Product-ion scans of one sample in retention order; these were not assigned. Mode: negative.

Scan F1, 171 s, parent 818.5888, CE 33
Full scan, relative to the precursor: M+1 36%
59.0140, 8
61.9884, 100
78.9593, 3
168.0429, 2
202.0788, 50
203.0865, 27
255.2335, 12
256.2373, 7
279.2335, 7
280.2377, 5
281.2481, 15
282.2529, 10
305.2498, 4
745.5547, 16
769.5563, 3

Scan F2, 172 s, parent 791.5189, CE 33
59.0138, 29
61.9884, 86
66.9072, 4
76.0443, 4
78.9592, 8
134.1327, 4
168.0427, 6
192.1592, 4
201.0698, 4
202.0788, 100
203.0866, 65
207.0107, 3
227.2026, 5
253.2177, 51
254.2211, 32
255.2331, 38
256.2360, 22
279.2330, 9
281.2496, 4
282.2534, 7
283.2631, 4
339.1979, 8
551.4086, 4
717.5253, 56
741.5234, 8

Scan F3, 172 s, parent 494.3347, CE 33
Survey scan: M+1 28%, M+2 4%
54.9267, 4
61.9884, 10
195.0996, 3
202.0788, 83
203.0866, 45
235.9204, 3
451.3291, 100
463.2881, 3
494.3343, 100

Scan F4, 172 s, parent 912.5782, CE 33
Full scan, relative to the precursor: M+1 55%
50.9456, 4
59.0138, 20
61.9884, 7
78.9592, 8
168.0435, 5
202.0788, 100
203.0863, 52
283.2421, 3
303.2328, 27
327.2324, 8
423.1198, 4
806.3379, 4
838.5336, 12
912.5858, 5

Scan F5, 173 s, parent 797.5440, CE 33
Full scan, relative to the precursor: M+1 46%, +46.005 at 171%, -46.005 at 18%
61.9883, 7
71.0127, 4
113.1248, 4
185.2223, 4
202.0788, 100
203.0864, 48
253.2160, 5
279.2323, 5
357.4212, 4
482.4716, 3
607.5385, 4
797.5438, 25

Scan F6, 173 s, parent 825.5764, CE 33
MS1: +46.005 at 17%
61.9883, 10
78.9589, 3
107.0401, 3
201.0724, 4
202.0788, 100
203.0862, 54
281.2507, 5
303.2343, 6
305.2475, 6
321.8271, 3
751.5489, 6
768.5518, 4
825.5684, 23

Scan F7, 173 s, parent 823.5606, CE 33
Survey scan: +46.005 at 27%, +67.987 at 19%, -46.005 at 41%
61.9886, 15
119.9469, 7
202.0788, 100
203.0864, 52
255.2338, 4
279.2329, 8
303.2349, 7
339.6749, 3
731.6639, 3
766.5344, 6
823.5631, 23

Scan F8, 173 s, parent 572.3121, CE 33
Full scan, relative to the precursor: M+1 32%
60.8984, 3
61.9887, 8
79.9574, 16
119.9762, 100
202.0788, 75
203.0865, 41
456.7785, 3
550.6265, 3

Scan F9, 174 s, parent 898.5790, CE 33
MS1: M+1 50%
58.9839, 2
59.0138, 82
61.9885, 7
112.9989, 3
116.9284, 2
116.9728, 7
141.0169, 100
201.0710, 4
202.0788, 68
203.0863, 34
498.0741, 3
595.7399, 3

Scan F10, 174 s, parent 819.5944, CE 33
59.0141, 5
61.9884, 100
78.9592, 4
201.0719, 2
202.0788, 40
203.0868, 19
255.2327, 8
256.2364, 5
279.2347, 5
281.2484, 13
282.2524, 7
745.5538, 10

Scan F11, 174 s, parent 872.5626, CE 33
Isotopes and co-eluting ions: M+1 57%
59.0138, 53
61.0712, 4
61.9882, 17
66.0612, 4
116.9289, 6
116.9729, 9
141.0168, 59
202.0788, 100
203.0865, 60
268.0310, 3
445.4485, 3
465.6950, 4
798.5259, 7

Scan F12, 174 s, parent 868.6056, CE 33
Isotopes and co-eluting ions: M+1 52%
59.0139, 12
61.9885, 12
62.9775, 3
78.9593, 6
141.0167, 7
201.0697, 5
202.0788, 100
203.0863, 52
270.0221, 4
271.7999, 3
283.2642, 9
303.2330, 13
305.2489, 11
566.5764, 3
794.5670, 12

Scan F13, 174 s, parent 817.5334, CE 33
59.0138, 38
61.9884, 85
78.9591, 15
166.0852, 2
168.0424, 6
202.0788, 91
203.0868, 49
215.0928, 3
221.1047, 3
224.0702, 4
253.2172, 8
254.2221, 6
255.2326, 45
256.2360, 19
279.2330, 82
280.2365, 56
281.2491, 14
282.2520, 7
742.5342, 11
743.5414, 100

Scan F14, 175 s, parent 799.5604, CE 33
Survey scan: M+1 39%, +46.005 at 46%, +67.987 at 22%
61.9886, 4
202.0542, 3
202.0788, 100
202.1031, 3
203.0869, 44
212.2072, 3
255.2342, 6
279.2329, 15
285.1036, 3
364.0788, 3
742.5382, 8
799.5585, 31

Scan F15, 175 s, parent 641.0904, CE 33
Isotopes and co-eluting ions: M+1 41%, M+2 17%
61.9885, 9
74.9909, 3
94.9971, 13
105.0173, 3
173.0251, 6
201.0714, 5
202.0788, 100
202.1031, 3
203.0870, 48
250.8642, 3
543.0546, 29
641.0909, 6

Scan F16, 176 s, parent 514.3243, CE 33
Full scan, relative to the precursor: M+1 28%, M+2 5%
61.9884, 100
202.0788, 10
203.0865, 4
514.3242, 31

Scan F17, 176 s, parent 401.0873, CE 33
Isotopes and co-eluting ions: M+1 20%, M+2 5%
59.0138, 36
61.9884, 8
121.0296, 79
141.0163, 3
174.9921, 6
194.9811, 6
195.0048, 3
201.0713, 3
202.0544, 3
202.0788, 100
203.0866, 54
208.9373, 3
217.0034, 41
221.9246, 3
225.0563, 6
313.0716, 28
357.0598, 5
401.0876, 76

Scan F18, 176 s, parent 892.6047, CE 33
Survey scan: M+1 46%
59.0138, 21
61.9885, 31
78.9593, 9
146.9662, 4
168.0440, 4
202.0788, 100
203.0864, 54
211.0898, 3
220.2320, 3
281.2519, 4
283.2680, 15
303.2336, 18
305.2516, 4
307.2637, 9
327.2351, 9
607.5096, 3
810.4967, 3
818.5654, 34
892.5958, 14

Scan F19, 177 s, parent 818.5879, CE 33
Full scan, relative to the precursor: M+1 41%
59.0139, 8
61.9883, 96
78.9591, 6
141.0161, 3
202.0582, 3
202.0788, 100
203.0868, 52
255.2330, 16
256.2361, 10
279.2357, 5
280.2336, 3
281.2469, 17
282.2528, 12
339.2990, 2
365.8817, 3
607.5411, 3
745.5533, 18

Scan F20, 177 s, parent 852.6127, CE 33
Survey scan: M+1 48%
59.0140, 9
61.9884, 9
78.9592, 10
201.0702, 5
202.0788, 100
203.0862, 52
259.2439, 3
303.2337, 38
492.3520, 3
608.3373, 3
619.8571, 3
778.5715, 24
790.0654, 2
852.6055, 18

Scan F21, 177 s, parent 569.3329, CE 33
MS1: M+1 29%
59.0140, 7
61.9885, 8
85.8933, 3
89.0245, 5
103.9736, 2
116.9285, 26
131.0351, 4
146.9658, 3
188.0062, 3
201.0253, 3
202.0542, 3
202.0788, 100
203.0863, 52
391.2842, 49
525.8384, 3

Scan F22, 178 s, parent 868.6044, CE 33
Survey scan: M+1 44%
59.0139, 11
61.9884, 100
78.9593, 4
168.0440, 2
201.0723, 2
202.0788, 46
203.0866, 24
281.2479, 3
283.2642, 9
284.2676, 7
303.2324, 17
304.2376, 13
305.2484, 3
795.5745, 16

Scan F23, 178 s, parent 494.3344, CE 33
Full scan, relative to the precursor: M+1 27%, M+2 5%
54.9268, 3
61.9885, 6
201.0707, 5
202.0788, 100
203.0865, 53
203.8239, 3
205.7966, 3
451.3288, 76
494.3346, 73

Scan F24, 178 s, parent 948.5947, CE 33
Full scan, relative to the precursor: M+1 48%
59.0138, 83
61.9886, 8
131.0952, 2
141.0169, 100
142.0210, 3
146.9661, 3
150.1152, 2
201.0720, 3
202.0788, 83
202.1035, 3
203.0863, 41
217.0027, 8
284.9103, 2

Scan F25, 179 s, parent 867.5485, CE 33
59.0138, 10
61.9883, 100
78.9588, 5
168.0432, 2
202.0788, 27
203.0864, 16
281.2482, 9
282.2515, 5
303.2329, 19
304.2355, 13
793.5549, 19

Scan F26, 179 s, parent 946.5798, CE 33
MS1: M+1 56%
59.0138, 93
61.9885, 5
141.0169, 100
201.0721, 3
202.0788, 60
203.0861, 31
217.0032, 5

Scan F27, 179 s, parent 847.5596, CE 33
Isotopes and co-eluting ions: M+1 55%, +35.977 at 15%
59.0140, 3
61.9882, 19
78.9593, 6
166.9710, 3
201.0710, 6
202.0788, 100
203.0868, 47
255.2330, 9
279.2325, 9
303.2343, 9
327.2333, 4
508.0668, 3
790.5428, 9
847.5653, 37

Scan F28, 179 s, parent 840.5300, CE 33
59.0138, 35
61.9884, 2
78.9592, 14
152.9956, 2
168.0431, 7
202.0788, 28
203.0866, 15
224.0695, 4
253.2181, 2
255.2330, 54
259.2434, 9
279.2328, 6
303.1879, 2
303.2330, 100
305.2488, 3
327.2338, 3
480.3081, 8
766.5386, 75
790.5356, 9

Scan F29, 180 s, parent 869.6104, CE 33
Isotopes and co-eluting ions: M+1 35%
59.0139, 15
61.9884, 100
78.9590, 7
168.0437, 4
201.0713, 3
202.0788, 60
203.0862, 34
224.0702, 2
255.2340, 3
281.2503, 6
282.2525, 3
283.2645, 10
284.2691, 5
303.2338, 17
304.2377, 11
305.2489, 14
306.2511, 11
331.2604, 4
332.2685, 3
361.0532, 2
795.5724, 28

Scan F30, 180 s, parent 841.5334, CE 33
59.0138, 44
60.0174, 2
61.9884, 42
78.9590, 22
168.0431, 9
201.0718, 2
202.0788, 46
203.0867, 24
205.1969, 2
224.0681, 6
253.2194, 2
255.2329, 54
256.2367, 24
259.2426, 7
260.2473, 5
279.2344, 4
303.2330, 83
303.2776, 3
304.2363, 55
305.2493, 3
480.3094, 5
481.3116, 6
766.5381, 9
767.5421, 100
791.5401, 4

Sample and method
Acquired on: Thermo Orbitrap Exploris 120
Run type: pooled QC
Sample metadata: material: Colon; chromatography: HILIC; ACQUITY UPLC BEH Amide (150 x 2.1 mm, 1.7 μm)
Title: The colon tissues from TIGARf/f mice,DSS-induced TIGARf/f mice,TIGARf/fVil1-Cre mice and DSS-induced TIGARf/fVil1-Cre mice
